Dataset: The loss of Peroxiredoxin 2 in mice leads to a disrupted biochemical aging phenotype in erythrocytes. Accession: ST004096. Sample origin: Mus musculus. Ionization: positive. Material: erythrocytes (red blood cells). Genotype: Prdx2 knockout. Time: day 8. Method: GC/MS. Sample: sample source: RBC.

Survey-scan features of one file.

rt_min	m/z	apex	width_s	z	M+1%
5.32	55.2	9.5e4	2	-	-
5.32	120.1	9.4e4	3	-	-
5.32	117.1	9.0e4	1	-	-
5.32	114.1	8.6e4	1	-	-
5.32	131.1	7.3e4	4	-	-
5.32	118.2	7.0e4	1	-	-
5.32	87.2	6.5e4	3	-	-
5.32	70.1	1.3e5	2	-	-
5.32	57.2	1.2e5	2	-	-
5.32	103.0	1.2e5	2	-	-
5.32	63.1	1.0e5	1	-	-
5.32	56.2	9.5e4	1	-	-
5.32	83.9	8.5e4	1	-	-
5.32	115.1	7.0e4	2	-	-
5.32	64.4	6.1e4	2	-	-
5.33	90.3	1.8e5	2	-	-
5.33	66.1	7.7e4	2	-	-
5.33	58.2	6.0e4	2	-	-
5.35	206.5	1.0e5	2	-	-
5.36	130.0	5.7e4	2	-	-
5.37	144.3	2.1e5	1	-	-
5.37	202.3	9.2e4	2	-	-
5.37	58.2	5.8e4	2	-	-
5.38	71.8	1.3e5	4	-	-
5.38	145.2	6.2e4	3	-	-
5.39	241.1	2.5e5	1	1	27
5.39	163.0	7.2e4	1	-	-
5.41	337.1	1.4e5	1	-	-
5.41	144.6	1.2e5	2	-	-
5.41	246.1	1.0e5	1	-	-
5.41	172.2	9.1e4	1	-	-
5.41	78.0	8.7e4	2	-	-
5.41	86.0	7.9e4	2	-	-
5.41	170.2	7.4e4	2	-	-
5.41	150.3	7.3e4	1	-	-
5.41	66.0	6.4e4	1	-	-
5.41	116.9	6.3e4	2	-	-
5.41	143.3	6.1e4	1	-	-
5.42	223.1	2.5e5	1	-	-
5.42	245.2	2.2e5	1	-	-
